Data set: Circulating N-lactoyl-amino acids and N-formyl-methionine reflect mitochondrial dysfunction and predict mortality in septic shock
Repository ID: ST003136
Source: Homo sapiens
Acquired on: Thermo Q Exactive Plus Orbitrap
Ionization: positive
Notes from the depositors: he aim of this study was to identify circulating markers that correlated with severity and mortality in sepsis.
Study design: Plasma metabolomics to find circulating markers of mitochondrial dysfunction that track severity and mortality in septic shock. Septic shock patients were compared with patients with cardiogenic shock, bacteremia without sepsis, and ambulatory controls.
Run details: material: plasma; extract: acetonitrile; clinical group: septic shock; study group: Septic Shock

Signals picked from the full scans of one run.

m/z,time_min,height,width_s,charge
899.634,2.73,1.7e6,42,1
248.111,2.75,2.1e7,31,-
137.071,2.75,3.2e6,6,-
696.421,2.75,2.4e6,33,1
718.403,2.75,1.7e6,33,1
515.189,2.75,1.2e6,27,1
202.105,2.77,1.9e6,30,-
305.160,2.81,1.6e6,30,1
310.201,2.81,1.6e6,27,-
247.108,2.83,1.5e8,31,-
291.235,2.83,1.3e7,26,1
188.070,2.83,9.9e6,31,1
288.217,2.83,3.4e6,26,1
130.065,2.88,5.2e6,31,-
493.207,2.92,2.6e6,28,-
249.114,2.94,1.5e6,30,1
201.102,2.96,1.4e7,30,-
229.097,2.96,1.1e7,30,1
205.097,2.96,8.8e6,30,-
248.058,2.96,6.6e6,15,1
137.071,2.96,3.2e6,25,-
150.091,2.96,1.6e6,14,1
168.102,2.96,1.5e6,13,1
583.254,2.98,2.5e6,30,1
154.061,2.98,1.4e6,13,-
472.303,3.00,6.3e6,35,1
432.310,3.02,2.4e7,45,1
414.300,3.02,1.7e7,45,1
450.321,3.04,2.0e7,45,1
467.347,3.04,4.5e6,45,1
921.616,3.04,1.3e6,35,1
159.028,3.12,2.0e6,6,1
180.102,3.14,1.5e7,6,1
198.112,3.14,3.3e6,6,1
286.201,3.14,2.7e6,18,1
137.046,3.16,5.1e7,7,1
247.144,3.16,5.5e6,12,1
250.104,3.18,8.2e6,7,1
360.166,3.18,3.1e6,7,1
563.379,3.18,1.6e6,9,1
